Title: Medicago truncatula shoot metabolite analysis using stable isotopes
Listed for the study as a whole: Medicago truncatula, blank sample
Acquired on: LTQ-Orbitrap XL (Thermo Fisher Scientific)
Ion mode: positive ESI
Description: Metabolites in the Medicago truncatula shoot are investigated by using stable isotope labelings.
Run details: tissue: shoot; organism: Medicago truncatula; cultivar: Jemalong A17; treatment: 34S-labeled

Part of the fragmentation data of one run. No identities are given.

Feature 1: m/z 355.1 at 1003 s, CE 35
          MZ  intensity %
=========================
       337.2        100.0
       336.4         16.3
       338.2         11.9
       221.1          5.5
       319.2          2.4

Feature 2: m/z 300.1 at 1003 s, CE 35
          MZ  intensity %
=========================
       136.0        100.0
       165.0          6.5
       147.1          2.2

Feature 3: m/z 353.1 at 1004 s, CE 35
          MZ  intensity %
=========================
       335.2        100.0
       336.2         12.6
       329.1          4.4
       311.3          2.9
       177.2          2.9

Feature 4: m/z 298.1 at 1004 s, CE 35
          MZ  intensity %
=========================
       136.0        100.0
       280.1          8.4
       163.0          6.0
       253.2          3.8
       298.0          3.1
       145.1          2.2

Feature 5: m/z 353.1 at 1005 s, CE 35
          MZ  intensity %
=========================
       335.2        100.0
       336.2         14.1
       329.1          2.1

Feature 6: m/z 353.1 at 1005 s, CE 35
          MZ  intensity %
=========================
       337.1        100.0
       221.2          4.7
       319.3          2.2

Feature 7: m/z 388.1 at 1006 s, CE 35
          MZ  intensity %
=========================
       296.1        100.0
       212.1         59.0
       370.2         55.2
       120.0         31.6
       369.6         18.8
       278.1         17.1
       207.3          4.9
       352.2          3.8
       343.3          2.7
       378.5          2.3

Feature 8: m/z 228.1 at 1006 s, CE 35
          MZ  intensity %
=========================
       210.1        100.0
       182.1          6.1
       187.1          3.5

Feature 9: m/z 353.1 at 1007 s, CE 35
          MZ  intensity %
=========================
       335.1        100.0
       336.1         16.1
       329.1          3.5
       177.1          2.2
       311.2          2.1

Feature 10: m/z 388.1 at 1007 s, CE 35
          MZ  intensity %
=========================
       296.2        100.0
       370.0         68.4
       212.1         56.9
       120.0         30.9
       278.2         14.9
       207.2         13.6
       352.3          3.5
       341.3          3.3
       347.0          3.3
       378.9          3.2

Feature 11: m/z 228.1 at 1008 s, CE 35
          MZ  intensity %
=========================
       210.1        100.0
       182.0          5.7
       187.1          3.1

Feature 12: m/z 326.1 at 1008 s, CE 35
          MZ  intensity %
=========================
       291.0        100.0
       231.0         22.4
       273.1         17.0
       248.9         15.0
       290.4          9.3
       105.0          3.7
       127.0          2.4

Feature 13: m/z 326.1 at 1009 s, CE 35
          MZ  intensity %
=========================
       291.0        100.0
       231.0         18.6
       273.0         14.2
       248.9         12.9
       292.1          5.1
       105.0          2.6
       127.1          2.3

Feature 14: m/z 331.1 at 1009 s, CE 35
          MZ  intensity %
=========================
       287.1        100.0
       271.1          7.1
       245.2          6.4
       227.2          3.6

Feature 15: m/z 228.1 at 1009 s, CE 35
          MZ  intensity %
=========================
       210.1        100.0
       182.1          6.7
       186.9          4.6

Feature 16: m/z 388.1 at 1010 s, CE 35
          MZ  intensity %
=========================
       296.2        100.0
       370.0         91.7
       207.1         67.5
       212.0         56.5
       120.1         28.7
       278.1         18.3
       208.2         15.4
       343.2         15.3
       347.0         11.3
       163.2         10.3

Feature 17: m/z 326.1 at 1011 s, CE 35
          MZ  intensity %
=========================
       290.9        100.0
       231.0         17.2
       273.0         15.0
       249.0         10.0
       292.1          4.1
       105.0          3.0
       127.1          2.4
       248.3          2.1

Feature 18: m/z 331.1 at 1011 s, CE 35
          MZ  intensity %
=========================
       287.2        100.0
       271.1          6.1
       245.2          5.5
       227.1          4.0
       269.3          2.7

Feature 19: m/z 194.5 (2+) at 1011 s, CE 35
          MZ  intensity %
=========================
       182.8        100.0
       174.1         81.5
       138.0         14.2

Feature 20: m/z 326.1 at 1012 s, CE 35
          MZ  intensity %
=========================
       292.0        100.0
       291.2         19.7
       274.1         17.2
       232.1         13.5
       250.1          9.9
       231.0          7.4
       249.1          6.8
       309.1          3.1
       104.9          3.0

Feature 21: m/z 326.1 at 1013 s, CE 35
          MZ  intensity %
=========================
       290.9        100.0
       231.0         19.1
       273.0         14.8
       248.9         13.0
       291.9          5.7
       105.1          2.4
       127.1          2.0

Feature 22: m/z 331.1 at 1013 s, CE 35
          MZ  intensity %
=========================
       287.2        100.0
       245.1          5.6
       271.1          5.5
       227.1          4.5
       269.3          2.0

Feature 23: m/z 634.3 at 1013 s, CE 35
          MZ  intensity %
=========================
       616.4        100.0
       615.5         73.1
       598.1         58.1
       431.3         29.2
       394.9         28.2
       589.2         27.1
       370.5         26.0
       624.3         23.8
       326.5         23.4
       617.2         23.1

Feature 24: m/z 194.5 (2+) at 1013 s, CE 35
          MZ  intensity %
=========================
       183.0        100.0
       174.0         73.2
       138.1         11.3
       191.6          2.4

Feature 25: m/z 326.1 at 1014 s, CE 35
          MZ  intensity %
=========================
       292.0        100.0
       291.3         23.9
       274.1         18.1
       232.0         16.3
       250.0          7.1
       249.3          6.9
       231.0          5.7
       309.2          2.7
       296.1          2.3
       105.0          2.2

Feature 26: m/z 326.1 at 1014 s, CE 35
          MZ  intensity %
=========================
       291.0        100.0
       231.1         18.7
       273.1         14.5
       249.0         14.2
       292.0          4.6
       105.1          3.3
       127.1          2.1

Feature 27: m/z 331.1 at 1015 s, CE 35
          MZ  intensity %
=========================
       287.2        100.0
       245.1          6.4
       271.2          6.1
       227.1          4.6
       269.2          2.4

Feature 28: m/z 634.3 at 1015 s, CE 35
          MZ  intensity %
=========================
       616.0        100.0
       590.3         41.9
       598.2         33.3
       572.3         33.0
       479.6         31.3
       497.4         29.3
       617.9         26.5
       484.0         26.0
       511.3         22.5
       581.4         21.9

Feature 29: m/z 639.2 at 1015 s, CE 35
          MZ  intensity %
=========================
       331.2        100.0
       551.1         65.8
       373.2         30.1
       595.4         11.9
       553.0         10.9
       620.8          9.9
       347.1          8.8
       621.4          5.0
       607.5          4.9
       305.2          4.8

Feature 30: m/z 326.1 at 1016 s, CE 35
          MZ  intensity %
=========================
       291.0        100.0
       231.0         20.1
       273.1         14.9
       248.9         14.7
       292.0          4.1
       105.1          3.1
       127.0          2.3

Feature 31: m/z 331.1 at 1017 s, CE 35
          MZ  intensity %
=========================
       287.2        100.0
       245.3          6.6
       271.2          5.7
       227.1          3.7
       269.1          2.0

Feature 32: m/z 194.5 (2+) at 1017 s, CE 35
          MZ  intensity %
=========================
       183.0        100.0
       174.0         77.8
       138.0         15.8
       191.6          2.2

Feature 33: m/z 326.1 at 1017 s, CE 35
          MZ  intensity %
=========================
       292.1        100.0
       291.4         25.1
       274.1         19.6
       232.1         15.4
       250.1         13.7
       230.9          9.0
       249.0          7.7
       309.2          6.5
       105.0          3.5
       273.2          2.9

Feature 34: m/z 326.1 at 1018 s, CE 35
          MZ  intensity %
=========================
       290.9        100.0
       231.1         16.9
       273.0         14.1
       249.0         14.1
       292.1          4.9
       105.0          3.2
       230.5          2.4
       127.0          2.2

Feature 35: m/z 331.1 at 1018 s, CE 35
          MZ  intensity %
=========================
       287.2        100.0
       245.2          7.8
       271.1          5.8
       227.1          4.3
       269.2          3.3
       313.1          2.5

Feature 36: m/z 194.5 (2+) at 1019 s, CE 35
          MZ  intensity %
=========================
       182.8        100.0
       174.1         79.6
       138.1         42.2
       153.0          3.1
       185.2          2.2
       194.7          2.1

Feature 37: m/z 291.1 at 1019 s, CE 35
          MZ  intensity %
=========================
       273.1        100.0
       231.2         28.4
       274.3         23.0
       282.1         19.5
       127.0         17.2
       245.1         14.0
       249.2         13.9
       188.0         12.6
       271.2         11.2
       230.6         10.6

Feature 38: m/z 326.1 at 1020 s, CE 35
          MZ  intensity %
=========================
       290.9        100.0
       231.1         18.0
       273.0         14.6
       249.0         14.0
       292.0          5.8
       105.0          3.0
       230.4          2.7
       308.2          2.4

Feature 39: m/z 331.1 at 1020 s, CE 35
          MZ  intensity %
=========================
       287.1        100.0
       245.1          7.3
       271.2          7.3
       313.2          5.8
       227.1          4.0
       269.1          4.0
       285.1          2.4

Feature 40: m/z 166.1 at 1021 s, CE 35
          MZ  intensity %
=========================
       120.1        100.0
       149.1          5.2
       124.1          2.1

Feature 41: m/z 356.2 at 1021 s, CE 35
          MZ  intensity %
=========================
       320.9        100.0
       303.0         93.5
       338.8         66.2
       231.1         58.2
       249.2         13.3
       320.2         11.8
       248.6          7.2
       213.1          6.2
       127.1          4.2
       337.4          3.8

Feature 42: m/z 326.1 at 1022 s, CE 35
          MZ  intensity %
=========================
       290.9        100.0
       231.1         19.5
       273.2         16.1
       249.2         11.3
       308.3          4.3
       105.1          3.0
       248.4          2.9
       127.1          2.5

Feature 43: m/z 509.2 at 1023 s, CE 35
          MZ  intensity %
=========================
       477.2        100.0
       352.1         48.7
       491.1         28.7
       302.1         16.4
       492.3         11.1
       270.2          9.8
       377.2          7.8
       367.2          6.5
       320.3          5.8
       170.2          5.3

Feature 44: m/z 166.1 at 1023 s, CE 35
          MZ  intensity %
=========================
       120.0        100.0
       149.1          4.6

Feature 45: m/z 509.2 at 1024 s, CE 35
          MZ  intensity %
=========================
       477.2        100.0
       352.1         48.5
       491.1         33.3
       302.2         17.8
       492.3         12.7
       270.2          9.5
       377.2          8.4
       367.2          5.8
       320.2          5.5
       268.2          5.0

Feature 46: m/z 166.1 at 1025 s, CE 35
          MZ  intensity %
=========================
       120.1        100.0
       149.0          3.8

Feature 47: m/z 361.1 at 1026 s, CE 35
          MZ  intensity %
=========================
       317.2        100.0
       275.2          4.6
       343.2          2.6

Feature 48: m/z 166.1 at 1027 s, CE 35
          MZ  intensity %
=========================
       120.1        100.0
       149.1          4.0

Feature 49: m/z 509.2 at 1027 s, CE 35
          MZ  intensity %
=========================
       477.2        100.0
       352.1         47.6
       491.2         33.3
       302.2         18.4
       465.2         14.0
       492.1         12.2
       377.1          9.3
       270.1          9.0
       490.4          7.5
       320.2          6.4

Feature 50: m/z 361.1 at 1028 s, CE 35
          MZ  intensity %
=========================
       317.2        100.0
       343.0          9.0
       275.2          3.6
       299.2          2.5

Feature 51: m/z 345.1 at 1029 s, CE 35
          MZ  intensity %
=========================
       327.2        100.0
       328.2         13.7
       345.2         11.0

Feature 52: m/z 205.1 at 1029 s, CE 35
          MZ  intensity %
=========================
       188.1        100.0

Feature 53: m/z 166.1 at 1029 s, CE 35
          MZ  intensity %
=========================
       120.1        100.0
       149.0          5.7
       124.0          3.4
       148.0          2.0

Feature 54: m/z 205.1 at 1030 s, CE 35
          MZ  intensity %
=========================
       188.1        100.0
       189.2          8.1

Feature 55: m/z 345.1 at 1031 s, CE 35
          MZ  intensity %
=========================
       327.2        100.0
       345.2         11.2

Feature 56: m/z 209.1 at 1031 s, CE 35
          MZ  intensity %
=========================
       192.1        100.0
       149.2         24.9
       150.1          5.0
       167.1          3.5

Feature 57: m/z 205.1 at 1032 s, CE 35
          MZ  intensity %
=========================
       188.1        100.0
       189.2          8.0

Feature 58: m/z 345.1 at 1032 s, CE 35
          MZ  intensity %
=========================
       327.2        100.0
       345.2         10.3

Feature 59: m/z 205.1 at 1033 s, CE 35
          MZ  intensity %
=========================
       189.1        100.0

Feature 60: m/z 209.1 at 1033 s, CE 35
          MZ  intensity %
=========================
       192.1        100.0
       149.1         29.8
       150.1          5.2
       167.1          3.9

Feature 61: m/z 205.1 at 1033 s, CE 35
          MZ  intensity %
=========================
       188.1        100.0
       189.1          9.1

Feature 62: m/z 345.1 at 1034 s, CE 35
          MZ  intensity %
=========================
       327.2        100.0
       345.2         11.2

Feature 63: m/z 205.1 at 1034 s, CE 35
          MZ  intensity %
=========================
       189.0        100.0

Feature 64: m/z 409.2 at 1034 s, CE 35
          MZ  intensity %
=========================
       205.1        100.0
       188.1         27.0
       146.1          2.5

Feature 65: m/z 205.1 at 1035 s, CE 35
          MZ  intensity %
=========================
       188.1        100.0
       189.1          8.2

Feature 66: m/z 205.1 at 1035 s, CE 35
          MZ  intensity %
=========================
       189.1        100.0
       188.1          3.3

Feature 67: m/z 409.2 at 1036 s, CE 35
          MZ  intensity %
=========================
       205.1        100.0
       188.1         24.4
       146.1          2.2

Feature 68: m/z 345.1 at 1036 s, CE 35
          MZ  intensity %
=========================
       327.2        100.0
       345.1         10.4

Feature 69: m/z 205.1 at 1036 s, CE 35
          MZ  intensity %
=========================
       188.1        100.0
       189.1          6.4

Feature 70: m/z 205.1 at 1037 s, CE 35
          MZ  intensity %
=========================
       189.1        100.0

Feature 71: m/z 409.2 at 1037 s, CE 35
          MZ  intensity %
=========================
       205.1        100.0
       188.1         25.6
       146.1          2.5

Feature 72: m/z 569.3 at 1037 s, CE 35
          MZ  intensity %
=========================
       205.1        100.0
       188.1         47.0

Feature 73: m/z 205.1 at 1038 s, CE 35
          MZ  intensity %
=========================
       188.1        100.0
       189.2          9.0

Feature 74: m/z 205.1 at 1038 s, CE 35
          MZ  intensity %
=========================
       189.1        100.0
       188.1          3.9

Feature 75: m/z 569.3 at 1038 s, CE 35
          MZ  intensity %
=========================
       205.1        100.0
       188.1         46.5

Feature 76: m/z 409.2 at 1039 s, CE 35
          MZ  intensity %
=========================
       205.1        100.0
       188.1         30.3
       146.1          2.5

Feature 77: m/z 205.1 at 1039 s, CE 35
          MZ  intensity %
=========================
       188.1        100.0
       189.1          9.6

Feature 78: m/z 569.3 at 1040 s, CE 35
          MZ  intensity %
=========================
       205.1        100.0
       188.1         45.4

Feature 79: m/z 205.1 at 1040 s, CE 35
          MZ  intensity %
=========================
       189.2        100.0
       188.2          5.1

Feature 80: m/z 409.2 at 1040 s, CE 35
          MZ  intensity %
=========================
       205.1        100.0
       188.1         30.0
       146.0          2.4
       391.1          2.0

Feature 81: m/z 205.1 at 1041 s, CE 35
          MZ  intensity %
=========================
       188.1        100.0
       189.2          8.8

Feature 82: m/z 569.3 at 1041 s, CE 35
          MZ  intensity %
=========================
       205.1        100.0
       188.1         46.8

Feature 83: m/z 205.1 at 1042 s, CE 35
          MZ  intensity %
=========================
       189.1        100.0

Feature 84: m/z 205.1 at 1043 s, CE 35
          MZ  intensity %
=========================
       188.1        100.0
       189.2          8.3

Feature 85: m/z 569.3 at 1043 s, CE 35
          MZ  intensity %
=========================
       205.1        100.0
       188.1         46.7
       551.0          2.2

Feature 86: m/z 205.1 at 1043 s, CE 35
          MZ  intensity %
=========================
       189.1        100.0
       188.3          5.0

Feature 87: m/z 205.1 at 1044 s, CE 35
          MZ  intensity %
=========================
       188.1        100.0
       189.1          7.3

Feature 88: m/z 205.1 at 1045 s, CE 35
          MZ  intensity %
=========================
       189.1        100.0
       188.3          5.6

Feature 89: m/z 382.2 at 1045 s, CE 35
          MZ  intensity %
=========================
       185.0        100.0
       202.9         88.9
       347.0         59.9
       167.1         51.1
       364.9         40.2
       329.0         20.3
       364.2         16.7
       121.1         13.8
       220.2          8.7
       217.1          7.0

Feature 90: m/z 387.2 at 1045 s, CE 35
          MZ  intensity %
=========================
       225.2        100.0
       343.3         18.8
       207.3         10.4
       185.1          8.7
       369.2          5.6
       377.5          2.6
       368.3          2.5

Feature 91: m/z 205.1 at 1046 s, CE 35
          MZ  intensity %
=========================
       188.1        100.0
       189.1          7.9

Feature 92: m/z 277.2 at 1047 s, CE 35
          MZ  intensity %
=========================
       260.2        100.0
       217.2         21.0
       114.0         19.4
       115.1          7.0
       218.2          6.2
       147.0          5.5
       235.2          4.0

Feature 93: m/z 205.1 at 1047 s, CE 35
          MZ  intensity %
=========================
       189.1        100.0
       188.2          4.6

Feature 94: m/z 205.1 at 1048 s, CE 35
          MZ  intensity %
=========================
       188.1        100.0
       189.1          8.7

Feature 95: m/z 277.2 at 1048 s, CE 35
          MZ  intensity %
=========================
       260.1        100.0
       217.2         20.9
       114.1         18.8
       115.1          7.3
       218.3          6.0
       147.1          5.9
       235.2          3.7

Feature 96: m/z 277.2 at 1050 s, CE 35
          MZ  intensity %
=========================
       260.2        100.0
       217.2         25.1
       114.0         23.7
       261.3         15.3
       218.2         10.7
       115.1          8.8
       147.0          5.9
       235.2          4.2
       131.2          2.1

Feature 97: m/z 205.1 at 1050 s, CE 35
          MZ  intensity %
=========================
       188.1        100.0

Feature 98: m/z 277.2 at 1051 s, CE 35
          MZ  intensity %
=========================
       261.2        100.0
       218.2         19.7
       115.1         12.7
       114.1         12.6
       219.3          5.0
       236.2          5.0
       260.2          4.8
       217.4          3.8
       148.1          3.3
       116.1          3.3

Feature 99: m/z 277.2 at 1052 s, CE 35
          MZ  intensity %
=========================
       260.2        100.0
       217.2         25.5
       114.1         20.9
       261.3         16.1
       115.1          9.8
       218.2          9.7
       147.0          6.4
       235.1          4.8

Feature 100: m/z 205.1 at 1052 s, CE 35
          MZ  intensity %
=========================
       188.1        100.0
